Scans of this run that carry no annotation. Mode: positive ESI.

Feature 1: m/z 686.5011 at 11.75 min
mz = [89.0535,101.0659,102.0689,121.0950,137.0619,164.0077,169.1853,195.1067,199.0555,226.9500,230.9987,259.2430,289.2780,298.9630,474.3154,475.3067,490.2515,530.3773,530.4087,531.3874,587.4374,676.5149];
intensity = [11,100,18,10,9,9,9,9,12,12,9,9,9,9,23,9,9,23,10,12,10,9];

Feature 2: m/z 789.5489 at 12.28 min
mz = [83.0571,90.9724,124.0816,124.9978,146.9769,184.0698,198.9732,207.1000,279.0812,344.2472,380.9443,505.3386,537.4020,556.5129,601.0756,605.5432,678.4285,730.5273,786.5930,787.0456,787.5797,789.5449];
intensity = [11,12,20,11,12,68,18,11,11,14,11,12,13,11,10,16,10,13,12,11,14,100];

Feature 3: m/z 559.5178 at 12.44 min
mz = [101.0649,107.9679,124.0843,134.9988,135.9985,159.1141,162.9965,174.9984,175.0352,176.0691,189.1230,202.0514,226.9478,271.0807,280.2756,286.9037,293.2720,301.9790,392.1663,515.3098,556.5460,559.5167];
intensity = [17,14,17,12,12,14,13,10,13,14,16,11,10,13,12,11,11,14,10,28,12,100];

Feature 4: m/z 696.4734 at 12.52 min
mz = [158.9587,163.9999,205.1423,216.9232,226.9499,233.1699,248.9106,352.8123,364.2315,393.2480,413.0027,553.5066,560.4982,561.5040,562.5106,575.5127,576.5088,583.4721,638.4387,694.6212,694.7523,696.4683];
intensity = [17,8,8,8,9,9,11,8,8,8,10,8,100,40,21,13,9,8,8,29,10,8];

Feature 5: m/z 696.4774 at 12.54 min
mz = [49.0537,95.0843,158.9556,168.9889,181.0529,190.0202,226.9471,264.2762,282.2684,309.2758,352.8836,357.9690,418.0356,463.0905,495.3217,517.6572,560.5005,561.5037,562.5062,597.4843,693.4803,694.6251];
intensity = [10,12,15,12,19,10,19,12,12,13,13,12,10,11,11,14,100,54,11,16,11,47];

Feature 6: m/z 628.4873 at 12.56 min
mz = [101.0744,133.0855,167.9770,229.1376,236.2057,282.2543,291.2450,325.2170,351.3049,425.3946,457.3113,484.4010,505.1906,513.2377,537.4655,560.4986,560.5555,561.5012,561.5947,562.0594,562.5109,607.5447];
intensity = [5,5,6,5,6,5,5,5,5,5,6,5,5,5,6,100,11,52,7,5,9,5];

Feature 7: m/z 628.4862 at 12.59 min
mz = [139.0493,168.0363,177.1049,189.0291,205.1022,208.1310,215.1173,236.2180,239.2339,270.2356,278.1418,288.2607,313.2732,321.2324,427.7020,510.4587,560.4993,561.5032,562.5126,563.0969,570.9734,583.5195];
intensity = [5,5,5,5,6,5,6,5,5,6,5,6,6,6,5,6,100,41,18,5,6,5];

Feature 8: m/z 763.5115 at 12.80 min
mz = [101.0656,102.0663,120.9640,164.0062,184.0717,198.9689,226.9509,227.9543,265.2498,285.2418,328.2288,369.2224,441.2305,560.5207,575.4979,575.5768,576.5010,598.2335,704.5300,760.4891,761.4753,763.5098];
intensity = [100,16,19,27,34,16,16,17,15,14,15,15,21,16,30,19,42,14,15,28,26,38];

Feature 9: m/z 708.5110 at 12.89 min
mz = [154.1083,184.0691,239.2411,386.3213,443.1991,473.4265,495.2639,496.2697,551.3292,552.3285,553.3324,563.5128,564.5149,564.5638,565.5093,607.3940,608.3953,609.3863,661.6395,663.4539,664.4590,665.4523];
intensity = [16,16,16,13,14,14,57,17,66,37,24,18,31,14,16,100,50,22,16,82,47,24];

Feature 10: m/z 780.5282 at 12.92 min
mz = [101.0504,115.0811,118.0819,119.0580,119.0927,122.0899,123.0892,124.0827,404.1745,463.9968,495.2718,551.3294,551.3777,552.3273,553.3378,607.2557,607.3882,608.3908,609.3922,663.4522,664.4555,710.5586];
intensity = [12,31,47,13,15,12,20,56,13,12,34,47,23,22,13,14,32,30,26,100,75,18];

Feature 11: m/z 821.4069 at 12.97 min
mz = [137.1035,148.9791,154.0972,155.0844,156.1052,156.1333,157.0986,157.1235,158.0919,159.1810,160.0829,162.0988,163.0963,184.0729,215.1640,264.2531,685.4326,686.4346,686.6093,687.4465,760.4232,763.5009];
intensity = [14,11,20,12,14,16,11,13,12,12,31,38,27,14,10,13,100,73,16,16,11,11];

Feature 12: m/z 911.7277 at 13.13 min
mz = [85.0935,120.9576,124.0828,125.0850,162.0728,189.1339,207.1266,239.0967,247.1648,248.1673,249.1552,267.1219,339.2869,546.8459,570.8480,577.5126,697.4842,740.5173,741.5410,762.5178,863.0718,909.7193];
intensity = [17,22,100,16,18,17,16,17,52,15,24,16,15,16,16,37,21,25,16,20,15,21];

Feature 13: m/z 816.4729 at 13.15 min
mz = [97.1011,152.1084,154.0935,156.1857,184.0706,185.0728,207.9964,208.0940,264.2889,284.9094,427.2258,507.0786,605.5266,748.4738,749.4920,750.4824,760.4909,761.5124,762.5054,764.0790,813.5723,813.6740];
intensity = [5,6,8,5,100,15,15,5,4,5,4,4,5,9,4,6,6,6,13,5,4,5];

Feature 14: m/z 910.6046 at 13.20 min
mz = [124.0821,162.0732,163.0808,184.0686,206.1409,247.1651,248.1705,259.1570,265.2534,267.0013,313.2728,334.0911,339.2870,355.0869,575.5043,576.5031,577.5229,577.5860,578.5231,579.5259,762.5010,839.6560];
intensity = [47,48,12,14,16,100,31,12,18,11,16,15,13,10,11,16,80,16,42,11,11,11];

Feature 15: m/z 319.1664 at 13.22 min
mz = [45.0599,107.0607,133.0723,161.1110,176.0568,184.8886,204.1475,210.0980,212.1062,213.1130,225.0915,236.1036,237.1145,238.1131,240.1457,251.1335,252.1309,262.0977,277.1391,278.1394,279.1392,319.1658];
intensity = [8,8,10,9,8,8,10,9,17,29,9,9,15,8,8,9,9,11,9,8,9,100];

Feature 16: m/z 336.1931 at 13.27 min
mz = [107.0574,118.0819,147.0902,148.0847,150.0901,172.0822,173.0822,184.2011,187.0802,196.8486,213.1134,214.1070,215.0913,218.8637,220.0937,234.1270,254.1368,255.1307,278.1369,295.1677,296.1508,336.1925];
intensity = [27,12,14,24,14,19,14,16,13,12,12,12,17,24,14,14,29,14,21,14,100,33];

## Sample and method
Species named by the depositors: Homo sapiens
Instrument: maXis
Preparation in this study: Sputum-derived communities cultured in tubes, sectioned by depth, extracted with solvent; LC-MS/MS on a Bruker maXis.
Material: sputum culture section
Treatment: untreated
Data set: 3D WinCF Tubes
Tags: cystic fibrosis
Repository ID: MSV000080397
